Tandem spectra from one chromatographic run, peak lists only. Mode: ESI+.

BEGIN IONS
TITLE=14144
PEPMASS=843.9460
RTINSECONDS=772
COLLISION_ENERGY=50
533.842 100
END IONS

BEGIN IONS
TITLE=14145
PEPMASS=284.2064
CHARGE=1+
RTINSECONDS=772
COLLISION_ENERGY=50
145.870 100
151.354 81
END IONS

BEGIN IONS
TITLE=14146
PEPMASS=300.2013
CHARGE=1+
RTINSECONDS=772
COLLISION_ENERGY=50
74.134 100
84.414 98
104.340 97
89.060 96
86.546 92
296.835 87
119.247 83
END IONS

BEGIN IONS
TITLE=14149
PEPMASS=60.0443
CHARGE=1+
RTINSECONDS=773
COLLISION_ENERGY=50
60.044 100
43.018 38
42.034 2
END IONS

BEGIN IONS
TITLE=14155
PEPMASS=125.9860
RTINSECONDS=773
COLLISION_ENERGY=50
84.960 100
108.045 91
97.782 40
54.777 35
END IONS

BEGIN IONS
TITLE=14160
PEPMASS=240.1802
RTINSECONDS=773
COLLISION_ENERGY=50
121.285 100
139.106 85
50.220 85
76.443 82
64.193 81
80.319 79
220.737 79
END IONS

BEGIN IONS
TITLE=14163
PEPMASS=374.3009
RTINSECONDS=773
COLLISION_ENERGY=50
276.704 100
239.183 97
229.346 94
END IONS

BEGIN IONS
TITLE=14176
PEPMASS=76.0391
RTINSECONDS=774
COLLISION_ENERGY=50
76.039 100
45.464 85
46.640 84
49.731 74
62.399 70
40.309 68
END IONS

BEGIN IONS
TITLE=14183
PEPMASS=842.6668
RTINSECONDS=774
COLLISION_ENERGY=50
110.071 100
129.103 25
754.668 24
693.461 21
633.732 21
678.821 20
END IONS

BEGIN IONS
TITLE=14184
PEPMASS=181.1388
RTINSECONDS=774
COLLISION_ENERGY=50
74.079 100
61.059 46
181.140 35
121.087 26
132.056 16
END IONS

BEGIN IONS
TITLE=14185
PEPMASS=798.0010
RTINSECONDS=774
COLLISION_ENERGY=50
110.072 100
84.081 65
120.081 52
604.167 39
411.243 39
129.102 39
END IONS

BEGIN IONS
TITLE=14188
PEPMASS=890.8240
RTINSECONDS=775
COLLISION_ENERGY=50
654.357 100
767.434 90
866.515 87
768.438 64
698.747 58
637.326 53
END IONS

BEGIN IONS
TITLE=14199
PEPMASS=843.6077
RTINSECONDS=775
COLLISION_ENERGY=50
812.793 100
788.799 89
END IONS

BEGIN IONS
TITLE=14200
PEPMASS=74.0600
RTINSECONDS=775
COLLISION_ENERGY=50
46.065 100
END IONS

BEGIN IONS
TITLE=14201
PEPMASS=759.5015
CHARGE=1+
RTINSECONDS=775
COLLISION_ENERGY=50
110.071 100
84.081 76
195.333 35
104.745 34
86.097 33
128.629 31
347.609 30
END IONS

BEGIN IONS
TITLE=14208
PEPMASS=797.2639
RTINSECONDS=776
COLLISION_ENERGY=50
654.355 100
596.053 76
592.277 74
END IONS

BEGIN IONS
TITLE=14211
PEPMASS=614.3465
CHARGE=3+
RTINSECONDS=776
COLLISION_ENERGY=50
403.270 100
460.120 93
233.115 90
341.060 79
END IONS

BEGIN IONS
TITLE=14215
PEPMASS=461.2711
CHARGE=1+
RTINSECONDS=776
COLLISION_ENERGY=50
72.081 100
216.097 82
84.081 63
363.306 55
54.977 43
121.084 40
57.924 40
END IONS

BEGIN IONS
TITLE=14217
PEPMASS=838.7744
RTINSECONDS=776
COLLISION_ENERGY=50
180.810 100
127.384 97
108.784 94
193.532 92
90.465 87
END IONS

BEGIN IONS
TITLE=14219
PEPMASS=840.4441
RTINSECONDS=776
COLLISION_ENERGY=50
110.071 100
129.103 23
120.081 23
136.076 17
641.010 11
END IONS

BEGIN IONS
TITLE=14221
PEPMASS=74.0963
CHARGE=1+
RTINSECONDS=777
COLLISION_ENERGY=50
74.096 100
46.065 11
END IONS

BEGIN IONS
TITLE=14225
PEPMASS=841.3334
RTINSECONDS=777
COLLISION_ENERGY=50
620.102 100
767.446 95
END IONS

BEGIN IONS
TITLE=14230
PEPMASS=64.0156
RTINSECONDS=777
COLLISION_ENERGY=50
50.558 100
END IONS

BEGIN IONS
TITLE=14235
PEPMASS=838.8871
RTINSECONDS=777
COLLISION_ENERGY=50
195.413 100
532.807 83
END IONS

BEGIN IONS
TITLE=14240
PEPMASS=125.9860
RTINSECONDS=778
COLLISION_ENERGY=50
84.960 100
108.044 100
52.678 83
112.802 75
123.169 71
56.226 67
41.151 64
41.798 63
END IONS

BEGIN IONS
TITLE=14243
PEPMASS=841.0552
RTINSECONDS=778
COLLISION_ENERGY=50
767.440 100
594.977 53
480.462 52
768.446 50
438.210 48
553.305 45
END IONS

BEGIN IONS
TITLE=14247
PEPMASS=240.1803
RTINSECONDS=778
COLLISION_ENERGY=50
96.910 100
202.248 93
68.898 91
210.063 90
88.887 89
211.090 87
168.933 86
55.926 86
162.110 86
54.015 85
END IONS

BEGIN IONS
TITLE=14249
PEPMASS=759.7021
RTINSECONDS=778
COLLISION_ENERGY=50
110.071 100
86.096 51
84.081 46
120.081 34
199.111 26
END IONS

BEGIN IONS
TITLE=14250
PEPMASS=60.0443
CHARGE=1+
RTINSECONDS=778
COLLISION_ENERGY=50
60.044 100
43.018 38
42.034 2
END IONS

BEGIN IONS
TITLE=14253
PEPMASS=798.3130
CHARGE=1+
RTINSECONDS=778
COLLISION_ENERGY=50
110.071 100
84.081 54
781.079 37
207.081 34
191.213 33
480.048 33
END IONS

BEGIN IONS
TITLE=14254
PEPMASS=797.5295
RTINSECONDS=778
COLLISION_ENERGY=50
408.587 100
544.280 87
END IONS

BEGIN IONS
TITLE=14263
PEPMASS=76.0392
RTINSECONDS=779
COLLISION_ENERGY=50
76.040 100
59.214 70
END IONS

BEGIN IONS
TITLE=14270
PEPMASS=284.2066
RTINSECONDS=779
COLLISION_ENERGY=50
129.914 100
81.041 89
176.177 86
END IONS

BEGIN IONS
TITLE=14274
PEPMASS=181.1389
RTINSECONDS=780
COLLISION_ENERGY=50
74.078 100
61.059 35
181.139 26
121.087 21
135.114 10
164.113 5
76.094 5
END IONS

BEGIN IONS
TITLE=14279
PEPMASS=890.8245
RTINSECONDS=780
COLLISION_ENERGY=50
469.587 100
557.628 95
END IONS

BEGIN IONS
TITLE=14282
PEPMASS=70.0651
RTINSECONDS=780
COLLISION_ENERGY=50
70.065 100
END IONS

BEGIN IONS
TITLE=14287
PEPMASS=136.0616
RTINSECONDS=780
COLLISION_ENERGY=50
136.062 100
105.667 7
END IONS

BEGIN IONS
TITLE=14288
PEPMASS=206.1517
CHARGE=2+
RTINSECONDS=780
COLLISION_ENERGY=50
206.153 100
84.081 65
58.065 62
393.987 58
228.426 52
270.434 42
282.063 41
358.762 40
215.188 40
174.064 38
END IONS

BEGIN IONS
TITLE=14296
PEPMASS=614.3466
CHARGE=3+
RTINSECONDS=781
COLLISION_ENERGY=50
543.901 100
1470.868 99
936.572 97
END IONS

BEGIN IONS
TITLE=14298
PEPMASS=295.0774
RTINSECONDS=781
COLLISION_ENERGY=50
228.425 100
150.178 99
139.043 97
106.663 89
END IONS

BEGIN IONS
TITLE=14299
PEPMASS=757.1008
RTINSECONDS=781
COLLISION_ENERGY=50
110.071 100
84.081 48
255.853 34
516.270 34
179.802 33
86.096 31
323.201 30
END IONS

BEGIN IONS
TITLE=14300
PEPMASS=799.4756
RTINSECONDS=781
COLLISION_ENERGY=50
86.096 100
110.071 87
84.081 86
129.103 79
534.703 55
152.987 53
310.952 50
313.009 45
END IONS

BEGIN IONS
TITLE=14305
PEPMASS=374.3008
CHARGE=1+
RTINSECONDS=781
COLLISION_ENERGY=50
335.400 100
212.903 91
69.077 86
51.914 83
END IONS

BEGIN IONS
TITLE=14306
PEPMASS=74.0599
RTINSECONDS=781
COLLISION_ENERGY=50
46.065 100
74.060 6
END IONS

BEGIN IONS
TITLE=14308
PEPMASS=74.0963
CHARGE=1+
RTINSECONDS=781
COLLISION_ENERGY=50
74.096 100
46.065 11
END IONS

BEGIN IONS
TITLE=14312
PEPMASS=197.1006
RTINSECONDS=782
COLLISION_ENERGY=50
179.090 100
133.377 65
101.270 64
197.098 64
80.445 64
END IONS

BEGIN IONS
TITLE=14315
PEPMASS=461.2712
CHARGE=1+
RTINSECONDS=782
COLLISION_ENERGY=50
84.081 100
246.183 98
216.098 94
129.067 88
74.060 87
188.242 73
65.053 73
130.086 66
72.081 66
END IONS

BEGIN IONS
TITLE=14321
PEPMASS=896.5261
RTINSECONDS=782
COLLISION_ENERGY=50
717.801 100
END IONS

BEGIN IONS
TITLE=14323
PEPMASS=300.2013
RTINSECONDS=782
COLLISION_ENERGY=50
232.124 100
92.136 91
78.144 91
208.041 85
85.983 85
245.674 83
END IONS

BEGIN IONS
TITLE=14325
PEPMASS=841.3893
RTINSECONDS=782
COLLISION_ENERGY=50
767.441 100
467.189 93
END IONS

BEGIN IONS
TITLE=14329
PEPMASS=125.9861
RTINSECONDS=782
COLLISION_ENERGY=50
108.045 100
49.010 49
102.037 47
75.519 46
63.302 45
END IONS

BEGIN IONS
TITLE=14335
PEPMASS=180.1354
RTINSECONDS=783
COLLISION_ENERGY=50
73.075 100
61.059 65
74.078 45
180.136 35
120.084 31
51.054 20
END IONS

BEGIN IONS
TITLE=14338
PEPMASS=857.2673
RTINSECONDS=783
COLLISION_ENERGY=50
459.041 100
793.062 89
781.040 84
667.358 84
810.031 82
724.475 80
717.639 77
560.810 76
620.432 76
458.720 76
END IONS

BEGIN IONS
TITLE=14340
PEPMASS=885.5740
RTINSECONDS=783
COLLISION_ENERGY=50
110.071 100
273.216 53
559.180 49
126.861 42
429.820 42
END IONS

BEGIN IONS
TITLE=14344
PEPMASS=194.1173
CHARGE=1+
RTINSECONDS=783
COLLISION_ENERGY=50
135.044 100
194.117 48
58.065 37
107.049 23
123.124 7
END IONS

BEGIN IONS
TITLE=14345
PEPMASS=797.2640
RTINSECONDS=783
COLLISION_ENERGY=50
737.742 100
616.744 90
420.684 70
END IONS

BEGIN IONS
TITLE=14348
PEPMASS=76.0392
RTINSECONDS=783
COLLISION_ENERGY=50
76.040 100
63.262 59
60.463 55
END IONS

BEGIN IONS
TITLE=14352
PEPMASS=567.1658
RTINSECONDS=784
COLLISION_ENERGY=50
101.621 100
70.220 96
111.881 92
78.148 90
162.358 88
103.041 87
455.496 85
END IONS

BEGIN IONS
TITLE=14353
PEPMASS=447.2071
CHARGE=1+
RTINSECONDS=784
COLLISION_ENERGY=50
297.353 100
102.043 93
67.360 91
51.552 84
132.720 72
END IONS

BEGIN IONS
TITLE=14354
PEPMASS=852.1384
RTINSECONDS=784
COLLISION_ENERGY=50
110.071 100
120.080 42
430.215 38
149.246 37
228.433 37
95.455 31
END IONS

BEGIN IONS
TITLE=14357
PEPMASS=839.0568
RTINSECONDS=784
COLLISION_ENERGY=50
469.220 100
738.199 80
187.113 69
END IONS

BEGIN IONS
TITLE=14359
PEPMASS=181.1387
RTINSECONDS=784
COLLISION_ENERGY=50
74.078 100
61.059 40
181.139 32
121.087 24
135.114 11
164.112 8
76.094 5
117.103 3
END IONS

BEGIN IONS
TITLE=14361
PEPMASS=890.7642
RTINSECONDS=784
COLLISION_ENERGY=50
573.031 100
767.453 94
736.438 85
768.442 80
467.189 80
548.202 76
446.438 75
END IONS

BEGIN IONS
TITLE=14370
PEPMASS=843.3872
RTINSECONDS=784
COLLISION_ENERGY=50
110.071 100
129.102 59
120.081 28
93.044 23
END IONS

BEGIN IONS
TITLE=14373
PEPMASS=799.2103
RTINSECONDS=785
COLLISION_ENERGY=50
110.071 100
84.081 47
129.102 38
321.009 33
END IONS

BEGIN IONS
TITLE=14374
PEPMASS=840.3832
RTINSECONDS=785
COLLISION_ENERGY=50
110.071 100
431.131 39
275.767 35
559.386 34
110.046 32
END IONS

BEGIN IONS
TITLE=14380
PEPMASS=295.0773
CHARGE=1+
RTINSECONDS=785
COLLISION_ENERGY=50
64.737 100
106.466 83
59.899 80
59.049 79
256.778 74
END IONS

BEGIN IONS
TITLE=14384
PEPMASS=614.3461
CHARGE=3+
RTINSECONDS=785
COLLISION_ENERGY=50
837.313 100
228.426 99
446.324 83
453.160 74
495.528 72
END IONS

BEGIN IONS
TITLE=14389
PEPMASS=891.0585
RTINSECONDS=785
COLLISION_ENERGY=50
767.450 100
439.249 56
772.423 55
524.249 54
END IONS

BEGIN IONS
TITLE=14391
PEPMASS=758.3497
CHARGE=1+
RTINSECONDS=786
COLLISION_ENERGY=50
110.071 100
372.873 98
87.029 94
178.067 92
167.210 92
241.174 85
END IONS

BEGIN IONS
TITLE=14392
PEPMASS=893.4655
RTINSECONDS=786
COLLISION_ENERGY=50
110.071 100
129.103 32
135.174 18
305.364 17
120.080 17
221.259 14
END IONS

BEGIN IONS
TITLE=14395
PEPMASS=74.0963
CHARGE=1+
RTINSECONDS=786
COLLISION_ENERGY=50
74.096 100
46.065 10
END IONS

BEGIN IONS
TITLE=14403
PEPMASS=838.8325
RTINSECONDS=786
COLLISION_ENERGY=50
157.119 100
649.225 99
93.990 96
119.064 92
212.008 91
END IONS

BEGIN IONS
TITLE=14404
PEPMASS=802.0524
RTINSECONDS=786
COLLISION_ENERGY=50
600.716 100
110.071 96
439.775 85
END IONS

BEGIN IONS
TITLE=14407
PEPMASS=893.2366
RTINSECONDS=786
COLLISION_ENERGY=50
110.071 100
129.101 26
120.081 21
738.524 14
END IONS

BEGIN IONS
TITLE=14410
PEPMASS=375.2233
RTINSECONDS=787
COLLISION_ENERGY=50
375.225 100
117.102 97
100.076 62
365.291 27
197.215 24
END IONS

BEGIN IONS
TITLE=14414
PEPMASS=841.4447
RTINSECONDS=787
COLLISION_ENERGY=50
654.360 100
767.444 61
820.462 50
END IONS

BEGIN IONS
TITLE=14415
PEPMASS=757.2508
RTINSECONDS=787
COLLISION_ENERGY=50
468.966 100
489.312 88
418.368 87
468.880 86
636.184 82
515.158 80
730.275 78
443.416 76
444.067 76
END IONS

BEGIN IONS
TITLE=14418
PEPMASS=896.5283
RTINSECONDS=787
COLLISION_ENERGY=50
110.071 100
120.081 19
129.102 18
261.172 10
END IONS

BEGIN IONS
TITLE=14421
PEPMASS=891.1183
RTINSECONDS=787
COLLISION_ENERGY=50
753.390 100
806.165 90
865.165 88
485.283 87
835.706 84
609.302 80
603.132 79
511.755 78
494.311 76
615.265 75
END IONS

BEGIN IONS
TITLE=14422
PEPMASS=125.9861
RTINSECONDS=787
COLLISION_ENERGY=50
108.045 100
51.817 35
60.131 32
52.137 32
68.490 31
END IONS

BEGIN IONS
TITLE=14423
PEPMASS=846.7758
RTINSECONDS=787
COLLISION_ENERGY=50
110.071 100
120.081 41
228.432 36
129.103 33
END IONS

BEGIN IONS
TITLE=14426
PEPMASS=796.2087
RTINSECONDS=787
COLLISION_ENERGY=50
110.071 100
115.450 73
578.877 71
111.754 67
90.215 64
359.162 62
END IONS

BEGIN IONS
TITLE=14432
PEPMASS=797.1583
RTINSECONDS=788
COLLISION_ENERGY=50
767.452 100
524.295 94
507.363 79
END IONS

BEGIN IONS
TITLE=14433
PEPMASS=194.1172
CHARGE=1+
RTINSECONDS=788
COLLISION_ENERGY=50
135.044 100
194.118 62
58.065 26
107.049 23
END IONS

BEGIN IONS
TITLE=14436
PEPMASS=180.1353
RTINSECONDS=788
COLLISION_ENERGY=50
74.079 100
73.076 98
61.059 81
120.149 72
85.090 62
155.862 57
END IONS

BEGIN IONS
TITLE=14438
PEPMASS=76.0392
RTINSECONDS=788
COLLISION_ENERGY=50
76.039 100
54.633 45
65.045 42
74.323 42
56.404 40
END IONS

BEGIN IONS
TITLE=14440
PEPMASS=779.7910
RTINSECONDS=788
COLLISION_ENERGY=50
84.081 100
437.477 64
92.029 63
110.071 59
668.637 56
86.096 53
455.006 48
END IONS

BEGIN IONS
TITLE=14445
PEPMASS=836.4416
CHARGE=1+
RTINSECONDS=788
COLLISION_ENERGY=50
265.793 100
663.152 70
141.142 64
END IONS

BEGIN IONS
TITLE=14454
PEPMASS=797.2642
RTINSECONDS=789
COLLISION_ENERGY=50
3543.591 100
1517.080 80
797.115 78
END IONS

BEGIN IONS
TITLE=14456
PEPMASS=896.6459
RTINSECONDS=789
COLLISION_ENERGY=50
803.177 100
445.413 87
616.767 82
END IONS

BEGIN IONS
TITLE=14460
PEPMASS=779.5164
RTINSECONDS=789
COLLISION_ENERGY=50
3640.728 100
2444.184 74
END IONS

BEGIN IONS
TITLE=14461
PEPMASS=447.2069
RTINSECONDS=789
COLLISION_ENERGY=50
51.038 100
233.646 98
60.403 90
97.360 89
103.623 89
END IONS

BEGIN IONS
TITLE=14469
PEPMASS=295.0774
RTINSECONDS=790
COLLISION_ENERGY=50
95.022 100
158.977 82
188.998 80
178.000 79
END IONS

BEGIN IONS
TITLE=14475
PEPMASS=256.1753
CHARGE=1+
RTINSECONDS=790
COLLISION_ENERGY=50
112.526 100
END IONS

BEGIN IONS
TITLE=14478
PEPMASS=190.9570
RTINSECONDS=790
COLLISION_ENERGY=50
108.905 100
164.857 90
95.010 83
95.022 77
END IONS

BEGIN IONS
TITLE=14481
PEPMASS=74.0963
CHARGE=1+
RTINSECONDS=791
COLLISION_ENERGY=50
74.096 100
46.065 11
END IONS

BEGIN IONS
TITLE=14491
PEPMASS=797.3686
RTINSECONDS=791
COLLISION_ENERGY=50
737.187 100
670.108 96
423.542 91
434.279 90
621.967 87
538.231 84
413.226 81
704.373 81
492.212 79
554.290 75
END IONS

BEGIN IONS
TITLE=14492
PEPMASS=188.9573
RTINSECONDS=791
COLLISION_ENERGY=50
106.905 100
76.733 40
184.159 35
52.410 35
END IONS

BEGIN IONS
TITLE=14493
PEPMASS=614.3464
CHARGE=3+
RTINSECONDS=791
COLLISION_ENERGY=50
388.201 100
1458.157 91
205.811 87
367.889 87
262.105 82
207.375 75
156.024 71
END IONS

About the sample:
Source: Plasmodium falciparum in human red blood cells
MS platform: Thermo Orbitrap Exploris 240
Treatment: vehicle (DMSO)
Strain: PfD7-GFP
Material: red blood cells
Time: 8 h
Health: infected
Run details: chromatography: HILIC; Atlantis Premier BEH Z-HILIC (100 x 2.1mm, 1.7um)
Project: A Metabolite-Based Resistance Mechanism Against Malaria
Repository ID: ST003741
